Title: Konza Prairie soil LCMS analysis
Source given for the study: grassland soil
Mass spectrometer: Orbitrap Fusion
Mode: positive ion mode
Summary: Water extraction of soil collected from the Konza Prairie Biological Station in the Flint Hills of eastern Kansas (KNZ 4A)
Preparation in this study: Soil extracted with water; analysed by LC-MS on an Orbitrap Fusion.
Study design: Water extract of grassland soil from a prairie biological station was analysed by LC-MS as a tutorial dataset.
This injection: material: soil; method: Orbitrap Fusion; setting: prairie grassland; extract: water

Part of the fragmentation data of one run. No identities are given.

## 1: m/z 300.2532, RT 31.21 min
<mz>83.067 84.955 94.977 210.153 149.039 68.885 247.180 134.979 120.986 81.002 96.936 106.993 152.923 78.939 186.109 111.112 177.124 109.036 163.133 268.073 139.002 207.801 93.117 235.938 166.999 123.073 191.240 222.009 223.260 265.137 145.030 253.940 213.752 211.981 224.246 133.027</mz>
<intensity>1.000 0.935 0.882 0.768 0.740 0.700 0.686 0.617 0.589 0.565 0.527 0.433 0.397 0.390 0.386 0.362 0.361 0.359 0.354 0.347 0.301 0.298 0.294 0.292 0.281 0.268 0.249 0.244 0.235 0.230 0.218 0.216 0.211 0.208 0.207 0.204</intensity>

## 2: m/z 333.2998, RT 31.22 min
<mz>301.152 315.243 89.101 319.035 273.214 56.948 245.158 255.026 70.979 116.011 121.116 96.957 175.993 101.114 189.023 196.914 213.127 85.071 269.037 287.203 148.985 112.979 205.255 136.841 99.018 106.947 105.846 150.079 145.053 226.937 95.040 109.032 203.088 151.063 288.239 117.038</mz>
<intensity>1.000 0.251 0.210 0.165 0.150 0.124 0.118 0.114 0.109 0.104 0.090 0.090 0.086 0.079 0.076 0.074 0.071 0.068 0.066 0.064 0.062 0.062 0.062 0.059 0.059 0.056 0.055 0.055 0.054 0.053 0.052 0.049 0.049 0.048 0.047 0.045</intensity>

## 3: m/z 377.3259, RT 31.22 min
<mz>87.908 56.913 89.058 313.021 70.956 317.189 359.105 345.037 230.038 285.053 202.968 109.088 288.101 213.121 69.017 233.241 149.032 180.031 216.243 153.063 255.054 260.069 239.116 331.143 143.050 174.967 327.017 243.119 114.941 225.085 233.985 69.897 113.096 283.012 176.995 263.002</mz>
<intensity>1.000 0.265 0.264 0.226 0.215 0.202 0.193 0.178 0.177 0.156 0.149 0.149 0.137 0.136 0.133 0.132 0.124 0.111 0.109 0.105 0.098 0.096 0.095 0.094 0.085 0.084 0.084 0.077 0.073 0.070 0.069 0.068 0.067 0.066 0.065 0.065</intensity>

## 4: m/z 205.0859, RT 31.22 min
<mz>148.885 190.975 123.032 94.967 121.102 162.960 172.936 144.992 159.066 105.038 190.036 186.894 145.871 80.987 146.894 93.070 161.092 131.075 132.988 135.093 113.118 117.023 106.964 126.852 141.048 163.893 109.052 66.940 118.984 177.059 134.033 90.958 117.894 84.964 85.973 178.205</mz>
<intensity>1.000 0.506 0.290 0.267 0.257 0.244 0.231 0.228 0.207 0.156 0.133 0.132 0.102 0.098 0.078 0.074 0.072 0.072 0.071 0.071 0.071 0.062 0.054 0.052 0.051 0.050 0.048 0.047 0.043 0.039 0.036 0.036 0.031 0.029 0.028 0.027</intensity>

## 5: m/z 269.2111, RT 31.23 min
<mz>84.937 133.009 95.024 222.961 80.946 121.020 96.959 109.101 149.020 82.992 135.124 107.108 123.035 68.911 154.985 66.983 237.043 93.041 113.039 153.009 137.014 54.904 139.081 141.031 151.130 125.148 78.933 205.117 110.913 215.169 191.073 167.038 168.998 90.976 119.152 251.088</mz>
<intensity>1.000 0.691 0.640 0.504 0.494 0.472 0.470 0.461 0.422 0.394 0.385 0.369 0.353 0.321 0.311 0.300 0.293 0.290 0.246 0.243 0.230 0.214 0.212 0.210 0.175 0.175 0.173 0.171 0.167 0.167 0.157 0.154 0.150 0.143 0.135 0.135</intensity>

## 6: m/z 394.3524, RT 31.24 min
<mz>88.909 133.018 56.932 195.083 85.092 150.976 362.117 72.952 177.051 97.078 107.010 377.162 111.092 359.176 211.006 376.179 330.056 183.108 198.979 303.148 82.969 251.187 313.061 234.984 238.984 69.042 302.067 348.077 201.113 158.883 151.957 318.141 253.143 143.849 341.092 113.028</mz>
<intensity>1.000 0.501 0.302 0.185 0.157 0.103 0.097 0.077 0.071 0.071 0.068 0.061 0.060 0.053 0.049 0.048 0.048 0.047 0.044 0.044 0.044 0.042 0.037 0.035 0.035 0.034 0.034 0.033 0.032 0.031 0.031 0.031 0.029 0.029 0.028 0.028</intensity>

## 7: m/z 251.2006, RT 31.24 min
<mz>95.068 104.944 140.995 219.022 80.982 76.995 191.062 233.038 119.010 147.082 56.984 148.952 68.932 107.074 93.088 97.046 132.944 134.962 83.092 123.041 130.969 121.072 177.075 214.938 163.056 205.157 117.151 111.090 158.989 222.974 173.064 84.032 201.112 145.857 140.144 85.031</mz>
<intensity>1.000 0.945 0.693 0.643 0.301 0.270 0.252 0.246 0.218 0.192 0.173 0.164 0.156 0.156 0.144 0.142 0.137 0.131 0.120 0.114 0.103 0.100 0.098 0.090 0.086 0.082 0.082 0.081 0.077 0.073 0.072 0.072 0.062 0.055 0.052 0.051</intensity>

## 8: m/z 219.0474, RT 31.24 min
<mz>104.941 94.982 187.020 140.867 76.986 158.971 119.018 173.110 200.949 145.038 133.069 121.038 205.000 90.989 160.985 203.104 190.928 163.089 131.033 81.019 157.108 93.086 147.191 204.038 183.049 143.066 151.030 132.035 146.052 124.077 188.892 74.002 206.082 108.995 129.126 107.029</mz>
<intensity>1.000 0.604 0.225 0.193 0.180 0.172 0.168 0.166 0.160 0.129 0.128 0.126 0.119 0.118 0.117 0.112 0.109 0.102 0.098 0.094 0.085 0.084 0.084 0.071 0.063 0.061 0.056 0.054 0.052 0.049 0.046 0.043 0.042 0.041 0.040 0.037</intensity>

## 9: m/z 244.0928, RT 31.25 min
<mz>111.965 152.980 149.012 135.126 93.078 150.960 107.060 96.998 95.014 79.002 180.119 69.028 121.120 177.070 209.066 111.141 109.073 212.126 56.895 137.057 83.063 81.069 198.002 132.900 142.058 139.042 110.087 169.970 226.098 230.204 152.099 154.004 159.087 163.042 138.061</mz>
<intensity>1.000 0.156 0.135 0.067 0.063 0.060 0.044 0.042 0.040 0.036 0.031 0.030 0.029 0.026 0.024 0.023 0.023 0.022 0.020 0.018 0.018 0.016 0.016 0.015 0.014 0.014 0.014 0.013 0.013 0.013 0.012 0.012 0.011 0.011 0.011</intensity>

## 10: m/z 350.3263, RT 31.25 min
<mz>88.915 318.129 70.932 150.979 133.109 85.090 207.108 107.033 332.165 233.117 290.190 306.213 116.000 83.104 210.992 150.075 286.082 286.986 120.994 333.035 69.046 291.197 123.050 272.146 202.980 300.053 269.000 181.114 305.186 167.998 215.060 197.962 283.106 304.196 154.101 139.913</mz>
<intensity>1.000 0.256 0.255 0.243 0.210 0.192 0.178 0.095 0.087 0.086 0.079 0.075 0.075 0.066 0.063 0.062 0.055 0.055 0.053 0.048 0.047 0.046 0.046 0.045 0.040 0.040 0.039 0.038 0.038 0.034 0.033 0.032 0.032 0.031 0.031 0.030</intensity>

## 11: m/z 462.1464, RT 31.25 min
<mz>358.920 341.052 148.930 72.944 224.985 90.985 358.222 166.900 325.082 429.001 418.347 427.066 343.281 355.114 163.195 356.042 146.960 367.066 186.995 338.978 373.027 386.445 192.936 431.342 234.184 175.024 313.066 113.033 277.242 104.982 259.110 340.148 349.194 88.031 287.985 120.970</mz>
<intensity>1.000 0.455 0.266 0.150 0.136 0.115 0.111 0.093 0.090 0.081 0.078 0.064 0.056 0.054 0.052 0.051 0.049 0.045 0.044 0.042 0.041 0.039 0.038 0.036 0.036 0.036 0.035 0.034 0.034 0.033 0.033 0.032 0.032 0.031 0.031 0.030</intensity>

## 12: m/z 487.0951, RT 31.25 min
<mz>140.047 112.009 197.004 215.012 243.063 167.945 116.914 350.105 198.112 293.006 166.028 356.313 205.114 176.969 237.080 113.128 268.758 455.467 83.944 58.940 258.908 220.887 313.304 230.064 131.945 347.196 384.071 179.123 247.878 289.171 331.324 141.912 395.367 350.924 443.306 122.979</mz>
<intensity>1.000 0.735 0.386 0.345 0.321 0.181 0.140 0.119 0.117 0.112 0.091 0.090 0.088 0.082 0.082 0.080 0.076 0.070 0.068 0.066 0.066 0.066 0.065 0.063 0.063 0.063 0.060 0.059 0.059 0.059 0.058 0.056 0.056 0.055 0.054 0.053</intensity>

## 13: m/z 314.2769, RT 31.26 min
<mz>90.957 148.934 92.013 149.864 56.923 85.001 109.084 94.996 97.075 265.042 68.954 71.012 281.988 232.977 296.178 279.162 135.072 152.010 92.873 183.116 198.112 182.107 83.058 254.046 163.010 80.990 136.975 107.069 136.041 110.941 121.137 261.152 110.040 177.066 194.044 241.173</mz>
<intensity>1.000 0.491 0.467 0.362 0.172 0.160 0.150 0.136 0.110 0.105 0.104 0.099 0.097 0.096 0.093 0.092 0.084 0.083 0.082 0.075 0.075 0.075 0.074 0.072 0.071 0.066 0.062 0.061 0.059 0.053 0.053 0.052 0.052 0.051 0.049 0.049</intensity>

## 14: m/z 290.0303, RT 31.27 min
<mz>288.102 269.996 250.004 160.020 179.097 172.053 269.186</mz>
<intensity>1.000 0.657 0.035 0.032 0.020 0.015 0.012</intensity>

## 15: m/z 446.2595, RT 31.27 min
<mz>102.894 132.990 88.925 87.027 131.098 146.938 174.970 105.084 177.048 207.127 162.959 120.985 414.285 428.262 116.060 236.203 151.174 397.112 263.169 209.010 183.031 233.156 119.098 264.963 393.281 268.951 352.175 369.042 225.063 323.352 251.067 139.034 270.168 189.138 181.031 123.101</mz>
<intensity>1.000 0.685 0.606 0.202 0.185 0.172 0.140 0.135 0.130 0.089 0.083 0.075 0.070 0.059 0.057 0.050 0.047 0.046 0.045 0.045 0.040 0.038 0.037 0.037 0.037 0.037 0.035 0.035 0.035 0.034 0.034 0.034 0.034 0.034 0.033 0.032</intensity>

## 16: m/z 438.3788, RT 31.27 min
<mz>89.049 132.990 56.956 84.939 70.980 177.012 239.148 117.101 151.064 140.969 227.104 420.330 72.982 111.032 86.867 376.231 164.002 312.802 139.013 329.018 377.699 352.943 385.147 203.130 171.097 357.204 83.002 278.940 213.117 96.930 321.230 421.244 189.181 148.955 311.307 291.200</mz>
<intensity>1.000 0.778 0.248 0.210 0.175 0.144 0.124 0.089 0.070 0.062 0.057 0.048 0.043 0.042 0.041 0.038 0.037 0.037 0.036 0.035 0.034 0.034 0.033 0.033 0.033 0.033 0.032 0.032 0.031 0.029 0.028 0.028 0.028 0.027 0.027 0.027</intensity>

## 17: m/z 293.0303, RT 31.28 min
<mz>290.979 273.003 261.048 148.968 81.020 121.075 130.960 106.949 275.104 94.973 229.181 252.973 247.082 232.998 201.076 146.982 217.147 161.042 97.067 207.231 122.980 165.216 173.090 204.971 68.944 118.940 137.094 159.193 163.034 215.079 199.089 145.039 133.097 92.977 231.077 150.996</mz>
<intensity>1.000 0.374 0.097 0.061 0.051 0.039 0.039 0.038 0.036 0.034 0.033 0.033 0.031 0.029 0.027 0.027 0.026 0.023 0.021 0.020 0.019 0.019 0.019 0.018 0.018 0.018 0.018 0.017 0.017 0.017 0.017 0.016 0.015 0.015 0.015 0.014</intensity>

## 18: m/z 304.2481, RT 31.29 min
<mz>111.132 68.971 94.993 80.955 135.039 120.974 112.968 109.075 67.018 97.032 82.974 138.970 92.963 123.093 107.003 147.074 233.078 70.958 85.076 137.078 119.033 251.182 140.991 149.106 125.000 56.922 272.199 151.092 191.128 78.887 145.117 187.075 99.066 133.007 215.083 175.079</mz>
<intensity>1.000 0.956 0.883 0.692 0.668 0.561 0.488 0.481 0.444 0.421 0.341 0.325 0.306 0.272 0.239 0.221 0.218 0.200 0.185 0.178 0.169 0.163 0.156 0.146 0.145 0.140 0.140 0.136 0.135 0.134 0.127 0.126 0.114 0.113 0.108 0.108</intensity>

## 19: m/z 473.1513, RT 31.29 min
<mz>112.916 116.994 98.966 80.978 112.013 245.138 68.979 70.043 132.965 209.092 201.163 211.134 362.015 249.209 183.866 210.153 377.188 247.057 440.994 174.081 85.930 295.074</mz>
<intensity>1.000 0.243 0.122 0.090 0.069 0.027 0.027 0.024 0.017 0.016 0.016 0.013 0.012 0.012 0.011 0.011 0.011 0.011 0.011 0.011 0.010 0.010</intensity>

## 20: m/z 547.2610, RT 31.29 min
<mz>503.224 95.010 199.952 218.052 126.038 286.133 444.158 291.975 157.819 113.071 467.302 141.109 290.970 227.284 245.177 330.116 168.209 181.933 301.193 96.950 214.070 220.102 318.195 248.245 263.117 150.934 547.260 230.973 358.201 83.933 224.085 108.984 370.179 225.100 503.837 424.231</mz>
<intensity>1.000 0.326 0.216 0.179 0.156 0.133 0.115 0.098 0.092 0.076 0.071 0.070 0.068 0.068 0.066 0.058 0.049 0.047 0.047 0.046 0.044 0.040 0.032 0.032 0.030 0.030 0.026 0.025 0.024 0.023 0.023 0.023 0.022 0.022 0.021 0.021</intensity>

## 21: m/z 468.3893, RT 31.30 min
<mz>88.940 132.978 271.173 177.070 103.020 70.958 436.237 97.027 341.267 85.031 365.347 252.991 283.190 182.143 187.068 73.004 233.875 82.893 197.201 143.009 174.997 155.048 224.808 320.039 87.102 134.904 273.013 415.403 343.878 369.162 332.346 328.079 404.469 168.080 373.258 181.146</mz>
<intensity>1.000 0.686 0.341 0.235 0.230 0.223 0.194 0.181 0.150 0.149 0.146 0.145 0.144 0.144 0.138 0.125 0.121 0.117 0.112 0.102 0.100 0.099 0.096 0.094 0.091 0.091 0.090 0.089 0.084 0.084 0.075 0.072 0.071 0.070 0.068 0.068</intensity>

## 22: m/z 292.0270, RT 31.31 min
<mz>290.046 272.003 251.965 160.095 179.089 172.058 289.313 271.241</mz>
<intensity>1.000 0.341 0.030 0.020 0.013 0.012 0.012 0.010</intensity>

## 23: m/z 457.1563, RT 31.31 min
<mz>112.934 116.917 98.918 80.969 69.019</mz>
<intensity>1.000 0.382 0.150 0.118 0.022</intensity>

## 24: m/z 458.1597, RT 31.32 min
<mz>112.977 113.954 116.950 98.986 117.956 80.901 82.038 100.009 111.981 72.907 412.191 405.145 195.170 423.069 204.076 209.903 369.153 290.276 157.102 260.005 439.904 294.879 227.812 140.948 69.904 297.086 363.023 266.075 333.241 378.330 349.270 259.127 309.204 96.033 183.032 310.329</mz>
<intensity>1.000 0.349 0.306 0.149 0.112 0.104 0.060 0.047 0.032 0.021 0.018 0.017 0.017 0.017 0.016 0.015 0.015 0.015 0.014 0.014 0.014 0.014 0.013 0.013 0.013 0.013 0.013 0.012 0.012 0.012 0.012 0.012 0.011 0.011 0.011 0.011</intensity>

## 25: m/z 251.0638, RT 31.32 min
<mz>218.953 140.910 104.894 95.021 108.881 149.052 81.032 135.094 66.971 233.160 133.052 119.056 137.119 106.959 76.885 83.064 93.024 205.001 123.009 191.068 237.007 121.064 159.054 84.917 146.916 68.975 160.933 125.090 145.094 162.935 97.019 58.894 111.041 165.108 179.034 91.063</mz>
<intensity>1.000 0.957 0.920 0.828 0.310 0.240 0.231 0.222 0.218 0.214 0.213 0.171 0.169 0.165 0.164 0.159 0.144 0.143 0.137 0.131 0.126 0.125 0.116 0.111 0.101 0.097 0.097 0.075 0.073 0.071 0.069 0.069 0.066 0.065 0.065 0.058</intensity>

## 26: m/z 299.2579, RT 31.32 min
<mz>268.215 109.130 95.000 97.021 81.037 123.025 121.005 68.954 83.019 70.889 66.939 135.042 133.032 119.140 84.975 137.080 160.941 128.956 152.998 221.038 156.090 239.030 107.116 149.024 112.943 69.971 157.038 143.035 266.996 146.967 110.978 235.036 225.188 105.058 141.055 179.141</mz>
<intensity>1.000 0.896 0.872 0.866 0.660 0.635 0.593 0.547 0.542 0.473 0.433 0.430 0.394 0.390 0.367 0.321 0.318 0.296 0.292 0.279 0.269 0.267 0.262 0.262 0.259 0.258 0.256 0.254 0.252 0.230 0.227 0.226 0.223 0.219 0.212 0.203</intensity>

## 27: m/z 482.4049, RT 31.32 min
<mz>89.013 132.995 227.124 70.908 84.945 56.898 177.011 285.240 117.078 328.938 450.321 109.085 69.033 323.170 102.994 195.210 367.668 221.122 464.215 229.089 415.222 380.060 112.854 163.011 359.369 411.153 406.106 254.057 375.928 268.239 283.175 402.678 325.271 418.169 116.050 184.143</mz>
<intensity>1.000 0.682 0.327 0.319 0.217 0.192 0.175 0.124 0.118 0.102 0.094 0.087 0.086 0.080 0.076 0.076 0.071 0.068 0.067 0.062 0.061 0.061 0.059 0.057 0.057 0.055 0.055 0.055 0.055 0.053 0.053 0.053 0.051 0.051 0.051 0.048</intensity>

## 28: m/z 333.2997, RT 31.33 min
<mz>301.127 88.957 116.061 269.015 273.012 315.015 171.982 319.177 287.035 70.998 165.055 210.181 213.145 85.116 240.187 109.040 163.083 222.914 119.090 183.037 245.128 100.969 255.037 143.133 135.030 231.089 316.021 114.864 94.966 201.077 105.026 126.155 88.117 248.211 83.004 93.035</mz>
<intensity>1.000 0.319 0.291 0.216 0.195 0.191 0.166 0.159 0.158 0.154 0.151 0.149 0.148 0.140 0.135 0.129 0.119 0.115 0.114 0.110 0.108 0.108 0.098 0.094 0.093 0.091 0.090 0.089 0.088 0.086 0.081 0.081 0.081 0.080 0.080 0.079</intensity>

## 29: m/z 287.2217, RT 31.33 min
<mz>94.968 121.062 109.105 80.963 69.030 228.972 83.008 97.105 223.113 104.962 70.954 134.920 251.213 184.945 137.070 98.872 255.208 207.971 112.988 269.226 270.116 148.983 139.141 71.953 93.020 191.088 107.101 56.958 153.025 195.138 123.050 226.886 129.148 147.096 201.083 180.980</mz>
<intensity>1.000 0.771 0.707 0.706 0.694 0.607 0.501 0.478 0.443 0.412 0.411 0.397 0.396 0.387 0.372 0.350 0.349 0.341 0.335 0.315 0.300 0.299 0.280 0.277 0.269 0.262 0.249 0.245 0.241 0.236 0.233 0.227 0.227 0.225 0.224 0.223</intensity>

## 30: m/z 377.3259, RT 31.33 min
<mz>87.896 88.954 230.049 359.197 70.954 345.203 317.157 69.908 133.073 156.035 109.098 312.957 341.110 148.914 199.164 169.201 251.087 327.218 217.079 242.021 255.186 342.176 174.905 187.059 214.185 185.112 196.928 100.951 360.068 120.053 333.113 119.018 113.114 254.027 233.183 212.992</mz>
<intensity>1.000 0.428 0.407 0.236 0.231 0.230 0.228 0.196 0.194 0.176 0.172 0.164 0.153 0.151 0.148 0.145 0.135 0.128 0.120 0.116 0.115 0.112 0.112 0.110 0.110 0.108 0.108 0.107 0.105 0.103 0.103 0.097 0.097 0.096 0.095 0.094</intensity>

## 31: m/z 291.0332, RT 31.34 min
<mz>289.053 271.024 251.028 161.037 283.046 173.082 180.045</mz>
<intensity>1.000 0.373 0.023 0.020 0.013 0.013 0.012</intensity>

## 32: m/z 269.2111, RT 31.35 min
<mz>85.041 133.017 95.060 81.033 83.006 121.047 154.997 223.056 149.094 109.099 97.074 66.934 106.933 69.040 136.989 135.098 237.119 123.041 111.066 150.983 204.958 92.991 139.090 153.039 194.966 113.073 251.117 208.973 105.043 159.016 191.065 78.998 167.149 130.980 144.961 172.955</mz>
<intensity>1.000 0.929 0.692 0.671 0.572 0.539 0.515 0.509 0.504 0.502 0.492 0.390 0.376 0.374 0.349 0.349 0.336 0.300 0.293 0.256 0.255 0.254 0.248 0.247 0.240 0.226 0.222 0.210 0.204 0.195 0.172 0.170 0.161 0.151 0.148 0.142</intensity>

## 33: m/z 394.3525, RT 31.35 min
<mz>88.958 132.972 84.970 70.929 195.099 106.986 177.082 151.056 359.337 227.152 120.094 148.880 362.227 120.916 82.945 166.157 280.932 246.986 330.280 69.048 344.136 313.118 201.131 341.255 275.961 97.049 288.063 139.072 377.194 217.016 181.908 333.403 241.096 225.064 86.866 290.006</mz>
<intensity>1.000 0.532 0.260 0.234 0.225 0.119 0.108 0.068 0.068 0.067 0.057 0.056 0.049 0.049 0.049 0.044 0.033 0.032 0.031 0.031 0.031 0.030 0.029 0.029 0.029 0.028 0.028 0.027 0.027 0.026 0.025 0.024 0.024 0.023 0.022 0.022</intensity>

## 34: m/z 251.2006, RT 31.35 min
<mz>94.982 219.029 140.988 104.984 80.919 109.047 191.033 233.009 133.033 236.977 83.061 119.019 120.990 123.093 68.972 92.979 159.032 107.084 54.954 205.074 172.939 207.093 135.028 187.220 163.092 97.009 146.978 195.025 148.895 161.071 117.128 84.973 208.996 215.170 77.005 139.129</mz>
<intensity>1.000 0.832 0.769 0.751 0.334 0.220 0.218 0.211 0.201 0.178 0.176 0.165 0.164 0.156 0.153 0.138 0.132 0.126 0.117 0.115 0.115 0.110 0.108 0.107 0.105 0.102 0.098 0.088 0.087 0.085 0.085 0.084 0.083 0.081 0.079 0.078</intensity>

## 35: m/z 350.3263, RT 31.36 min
<mz>88.992 318.240 70.992 151.011 132.968 56.953 85.077 332.125 207.102 116.106 106.948 97.060 315.157 306.363 289.790 304.246 259.179 150.034 193.049 254.015 187.060 218.059 153.895 285.968 111.069 273.164 72.885 214.928 245.967 136.085 122.975 300.174 158.961 173.044 301.082 134.972</mz>
<intensity>1.000 0.327 0.294 0.294 0.258 0.240 0.213 0.151 0.116 0.097 0.091 0.083 0.064 0.059 0.056 0.054 0.051 0.051 0.047 0.045 0.042 0.040 0.040 0.038 0.037 0.037 0.037 0.037 0.037 0.036 0.035 0.035 0.034 0.034 0.033 0.032</intensity>

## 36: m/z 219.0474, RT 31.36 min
<mz>95.023 186.929 141.121 201.029 149.133 177.050 158.935 106.999 203.190 133.013 131.086 172.910 144.979 109.097 76.930 146.055 91.052 204.927 120.966 205.994 80.948 162.832 119.018 175.101 54.947 123.091 174.028 83.001 68.953 117.039 204.083 84.058 129.989 85.057 186.155 141.888</mz>
<intensity>1.000 0.572 0.537 0.530 0.401 0.350 0.346 0.338 0.328 0.326 0.296 0.281 0.276 0.271 0.238 0.237 0.232 0.212 0.208 0.207 0.206 0.191 0.189 0.174 0.159 0.158 0.155 0.152 0.150 0.144 0.143 0.138 0.121 0.114 0.113 0.098</intensity>

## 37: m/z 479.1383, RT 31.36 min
<mz>250.952 134.968 399.211 435.360 139.047 260.976 269.154 461.258 251.890 173.953 362.369 253.064 323.940 99.936 395.150 387.119 447.229 282.957 416.228 286.000 117.898 196.124 219.280 160.979 408.295 233.027 433.025 137.819 119.032 445.216 363.099 366.101 108.970 126.871 402.320 276.914</mz>
<intensity>1.000 0.541 0.141 0.095 0.093 0.059 0.057 0.057 0.056 0.054 0.052 0.051 0.051 0.051 0.049 0.049 0.047 0.046 0.045 0.045 0.043 0.041 0.040 0.039 0.038 0.038 0.037 0.037 0.036 0.036 0.036 0.035 0.035 0.033 0.033 0.031</intensity>

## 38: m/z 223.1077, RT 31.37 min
<mz>138.956 149.039 120.885 162.924 209.017 191.106 119.016 95.054 122.976 106.973 176.962 104.952 96.935 108.951 205.051 135.018 158.974 164.957 93.103 195.024 146.891 101.078 136.967 179.925 82.956 81.037 206.021 153.003 166.980 126.961 181.039 172.995</mz>
<intensity>1.000 0.319 0.279 0.139 0.123 0.079 0.075 0.057 0.052 0.048 0.045 0.043 0.034 0.034 0.033 0.033 0.032 0.028 0.027 0.026 0.025 0.024 0.023 0.020 0.019 0.018 0.016 0.016 0.014 0.014 0.014 0.010</intensity>

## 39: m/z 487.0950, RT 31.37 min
<mz>139.854 242.966 215.002 111.999 197.958 169.032 167.963 197.109 423.102 83.935 265.025 469.277 201.920 350.096 356.305 113.029 186.010 286.133 231.225 141.156 280.998 374.426 317.221 221.026 125.073 315.310 95.046 388.388 102.099 224.967 372.080 245.926 455.418 300.290 167.110 380.373</mz>
<intensity>1.000 0.953 0.730 0.724 0.332 0.288 0.260 0.225 0.177 0.162 0.158 0.153 0.150 0.147 0.129 0.128 0.126 0.117 0.117 0.111 0.109 0.105 0.104 0.102 0.099 0.098 0.095 0.094 0.092 0.091 0.091 0.090 0.088 0.087 0.078 0.075</intensity>

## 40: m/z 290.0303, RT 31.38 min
<mz>288.087 270.039 249.949 160.089 179.149 171.965 282.068</mz>
<intensity>1.000 0.587 0.034 0.029 0.015 0.014 0.011</intensity>
